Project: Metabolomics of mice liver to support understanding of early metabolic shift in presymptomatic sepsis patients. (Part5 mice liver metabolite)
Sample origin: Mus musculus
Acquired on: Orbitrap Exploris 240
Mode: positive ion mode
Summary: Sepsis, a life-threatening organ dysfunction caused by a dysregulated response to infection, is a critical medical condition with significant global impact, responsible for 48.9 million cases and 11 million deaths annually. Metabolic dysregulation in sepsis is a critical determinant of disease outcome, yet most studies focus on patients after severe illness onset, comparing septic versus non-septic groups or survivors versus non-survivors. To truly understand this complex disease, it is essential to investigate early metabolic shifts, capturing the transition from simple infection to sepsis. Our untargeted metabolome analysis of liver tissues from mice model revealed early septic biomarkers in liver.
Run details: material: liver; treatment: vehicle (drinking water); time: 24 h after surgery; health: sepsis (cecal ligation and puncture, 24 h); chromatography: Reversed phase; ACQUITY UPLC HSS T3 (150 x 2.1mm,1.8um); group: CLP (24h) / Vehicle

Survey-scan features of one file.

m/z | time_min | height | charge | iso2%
417.246 | 5.61 | 1.2e5 | - | -
381.177 | 5.61 | 1.1e5 | - | -
288.192 | 5.62 | 8.1e5 | - | -
213.160 | 5.62 | 2.3e5 | - | -
260.160 | 5.63 | 1.1e6 | 1 | -
133.061 | 5.63 | 9.3e5 | - | -
118.086 | 5.63 | 9.0e5 | - | -
570.325 | 5.63 | 9.0e5 | 1 | -
306.112 | 5.63 | 7.4e5 | - | -
328.094 | 5.63 | 3.5e5 | - | -
476.272 | 5.63 | 3.0e5 | - | -
282.142 | 5.63 | 2.6e5 | - | -
359.104 | 5.63 | 2.5e5 | - | -
409.245 | 5.63 | 2.4e5 | - | -
311.687 | 5.63 | 2.3e5 | - | -
631.792 | 5.63 | 2.2e5 | 2 | -
416.262 | 5.63 | 2.2e5 | - | -
222.149 | 5.63 | 2.1e5 | - | -
338.859 | 5.63 | 2.0e5 | 3 | -
242.150 | 5.63 | 2.0e5 | - | -
536.296 | 5.63 | 1.2e5 | 2 | -
413.138 | 5.63 | 1.1e5 | - | -
203.139 | 5.64 | 8.3e5 | - | -
485.359 | 5.64 | 7.3e5 | 1 | -
316.212 | 5.64 | 5.7e5 | - | -
283.129 | 5.64 | 3.9e5 | - | -
376.263 | 5.64 | 3.6e5 | 2 | -
522.304 | 5.64 | 2.7e5 | - | -
530.265 | 5.64 | 2.6e5 | 2 | -
357.866 | 5.64 | 2.4e5 | 3 | -
321.099 | 5.64 | 1.4e5 | - | -
402.271 | 5.64 | 1.4e5 | - | -
425.767 | 5.64 | 1.2e5 | 2 | -
261.655 | 5.64 | 1.1e5 | - | -
264.159 | 5.64 | 1.1e5 | - | -
275.100 | 5.65 | 9.7e5 | - | -
136.076 | 5.65 | 4.4e5 | - | -
290.171 | 5.65 | 3.1e5 | - | -
396.874 | 5.65 | 1.7e5 | - | -
399.266 | 5.65 | 1.6e5 | - | -
302.196 | 5.66 | 1.0e6 | 1 | -
295.129 | 5.66 | 9.6e5 | 1 | -
465.743 | 5.66 | 3.7e5 | 2 | -
373.221 | 5.66 | 2.4e5 | 3 | -
331.234 | 5.66 | 2.4e5 | - | -
418.266 | 5.66 | 1.6e5 | - | -
559.327 | 5.66 | 1.3e5 | - | -
335.703 | 5.66 | 1.3e5 | - | -
332.171 | 5.67 | 6.2e5 | - | -
390.187 | 5.67 | 2.0e5 | - | -
319.140 | 5.67 | 1.7e5 | - | -
334.186 | 5.69 | 1.1e6 | 1 | -
89.060 | 5.69 | 7.6e5 | - | -
133.086 | 5.69 | 6.0e5 | - | -
217.105 | 5.69 | 3.1e5 | - | -
401.287 | 5.69 | 2.8e5 | - | -
382.245 | 5.69 | 2.6e5 | - | -
177.112 | 5.69 | 2.5e5 | - | -
241.116 | 5.69 | 2.4e5 | - | -
359.240 | 5.69 | 2.4e5 | - | -
576.298 | 5.69 | 1.8e5 | - | -
549.781 | 5.69 | 1.7e5 | 2 | -
241.215 | 5.69 | 1.2e5 | - | -
251.077 | 5.70 | 9.8e5 | 1 | -
137.046 | 5.70 | 8.8e5 | - | -
292.133 | 5.70 | 7.7e5 | - | -
377.146 | 5.70 | 6.6e5 | - | -
324.155 | 5.70 | 5.6e5 | - | -
273.059 | 5.70 | 4.2e5 | - | -
331.192 | 5.70 | 2.3e5 | - | -
247.129 | 5.70 | 2.2e5 | - | -
173.128 | 5.70 | 1.6e5 | - | -
558.361 | 5.70 | 1.4e5 | - | -
494.261 | 5.70 | 1.3e5 | - | -
357.213 | 5.70 | 1.3e5 | - | -
201.123 | 5.70 | 1.3e5 | - | -
346.137 | 5.70 | 1.3e5 | - | -
477.293 | 5.70 | 1.2e5 | - | -
444.293 | 5.71 | 2.6e5 | - | -
240.079 | 5.71 | 2.1e5 | - | -
468.246 | 5.71 | 2.0e5 | 1 | -
480.714 | 5.71 | 1.9e5 | 2 | -
513.303 | 5.71 | 1.3e5 | - | -
382.180 | 5.72 | 3.5e5 | 1 | -
616.322 | 5.72 | 3.1e5 | 3 | -
505.611 | 5.72 | 1.8e5 | 3 | -
225.121 | 5.73 | 4.9e5 | - | -
233.150 | 5.73 | 4.4e5 | - | -
72.081 | 5.73 | 4.1e5 | - | -
421.275 | 5.73 | 1.9e5 | 3 | -
104.071 | 5.73 | 1.8e5 | - | -
340.198 | 5.74 | 8.1e5 | 1 | -
413.607 | 5.74 | 5.3e5 | 3 | -
229.118 | 5.74 | 3.8e5 | - | -
268.127 | 5.74 | 3.7e5 | - | -
317.161 | 5.74 | 3.1e5 | - | -
373.281 | 5.74 | 2.4e5 | 1 | -
619.907 | 5.74 | 1.9e5 | 2 | -
522.667 | 5.74 | 1.8e5 | - | -
228.134 | 5.74 | 1.4e5 | - | -
384.772 | 5.76 | 8.5e5 | 2 | -
300.202 | 5.76 | 3.1e5 | - | -
460.217 | 5.76 | 3.0e5 | 2 | -
286.176 | 5.76 | 2.9e5 | - | -
256.850 | 5.76 | 2.6e5 | 3 | -
354.079 | 5.76 | 2.4e5 | - | -
357.747 | 5.76 | 2.0e5 | - | -
283.175 | 5.76 | 1.7e5 | - | -
365.182 | 5.77 | 2.5e5 | - | -
494.264 | 5.77 | 1.9e5 | 2 | -
505.256 | 5.77 | 1.4e5 | - | -
261.145 | 5.78 | 1.3e6 | 1 | -
281.150 | 5.78 | 6.3e5 | 1 | -
283.104 | 5.78 | 4.8e5 | - | -
273.174 | 5.78 | 2.7e5 | - | -
359.240 | 5.78 | 1.9e5 | - | -
473.308 | 5.78 | 1.9e5 | - | -
545.341 | 5.78 | 1.3e5 | - | -
162.076 | 5.78 | 1.2e5 | - | -
531.325 | 5.78 | 1.2e5 | - | -
664.785 | 5.78 | 1.1e5 | 2 | -
242.150 | 5.79 | 1.1e6 | 1 | -
415.737 | 5.79 | 4.4e5 | 2 | -
360.213 | 5.79 | 4.2e5 | - | -
423.224 | 5.79 | 2.9e5 | - | -
279.134 | 5.79 | 2.6e5 | 1 | -
446.272 | 5.79 | 2.2e5 | - | -
350.153 | 5.79 | 2.1e5 | - | -
448.782 | 5.79 | 2.0e5 | 2 | -
292.131 | 5.79 | 1.6e5 | - | -
595.352 | 5.79 | 1.4e5 | - | -
393.224 | 5.79 | 1.2e5 | - | -
328.139 | 5.79 | 1.2e5 | - | -
243.134 | 5.80 | 1.2e6 | 1 | -
202.107 | 5.80 | 1.1e6 | - | -
118.086 | 5.80 | 9.6e5 | - | -
90.055 | 5.80 | 6.9e5 | - | -
269.159 | 5.80 | 4.5e5 | 1 | -
258.074 | 5.80 | 4.4e5 | - | -
282.142 | 5.80 | 4.3e5 | - | -
184.097 | 5.80 | 3.8e5 | - | -
312.130 | 5.80 | 2.0e5 | - | -
259.105 | 5.80 | 1.6e5 | - | -
352.187 | 5.80 | 1.6e5 | - | -
195.057 | 5.80 | 1.2e5 | - | -
249.127 | 5.81 | 1.2e6 | 1 | -
384.115 | 5.81 | 2.7e5 | - | -
501.754 | 5.81 | 2.1e5 | 2 | -
517.275 | 5.81 | 1.9e5 | 2 | -
333.156 | 5.81 | 1.4e5 | - | -
331.198 | 5.81 | 1.2e5 | - | -
382.197 | 5.81 | 1.2e5 | - | -
179.070 | 5.82 | 1.1e6 | - | -
311.160 | 5.82 | 4.3e5 | - | -
136.076 | 5.82 | 4.0e5 | - | -
218.079 | 5.82 | 3.6e5 | - | -
206.139 | 5.82 | 2.7e5 | - | -
137.060 | 5.82 | 2.0e5 | - | -
104.053 | 5.82 | 1.2e5 | - | -
368.094 | 5.82 | 1.1e5 | - | -
265.122 | 5.84 | 5.9e5 | - | -
221.170 | 5.84 | 3.6e5 | - | -
297.145 | 5.84 | 2.2e5 | - | -
652.855 | 5.84 | 1.9e5 | - | -
652.605 | 5.84 | 1.3e5 | 2 | -
288.192 | 5.84 | 1.2e5 | - | -
189.123 | 5.85 | 8.6e5 | 1 | -
247.129 | 5.85 | 5.0e5 | - | -
254.094 | 5.85 | 3.7e5 | - | -
458.309 | 5.85 | 3.3e5 | 1 | -
143.118 | 5.85 | 2.8e5 | - | -
448.942 | 5.85 | 2.1e5 | 3 | -
342.156 | 5.85 | 1.2e5 | - | -
211.105 | 5.85 | 1.1e5 | - | -
523.257 | 5.86 | 8.3e5 | 2 | -
477.235 | 5.86 | 7.4e5 | 1 | -
120.081 | 5.86 | 4.5e5 | - | -
501.315 | 5.86 | 4.1e5 | - | -
425.214 | 5.86 | 2.6e5 | - | -
104.071 | 5.86 | 2.4e5 | - | -
534.248 | 5.86 | 2.0e5 | - | -
300.155 | 5.86 | 1.5e5 | - | -
245.090 | 5.86 | 1.3e5 | - | -
568.809 | 5.86 | 1.2e5 | 2 | -
373.256 | 5.86 | 1.2e5 | - | -
132.102 | 5.87 | 1.3e6 | 1 | -
373.244 | 5.87 | 8.3e5 | - | -
157.133 | 5.87 | 4.2e5 | - | -
274.176 | 5.87 | 2.9e5 | - | -
185.128 | 5.87 | 2.4e5 | - | -
423.235 | 5.87 | 1.5e5 | - | -
132.958 | 5.88 | 1.1e6 | 1 | 3
401.287 | 5.88 | 2.7e5 | 1 | -
504.647 | 5.88 | 1.9e5 | 3 | -
252.109 | 5.88 | 1.5e5 | - | -
460.717 | 5.88 | 1.2e5 | - | -
384.772 | 5.89 | 1.1e6 | 2 | -
290.171 | 5.89 | 7.1e5 | - | -
312.153 | 5.89 | 5.7e5 | - | -
255.131 | 5.89 | 4.4e5 | 1 | -
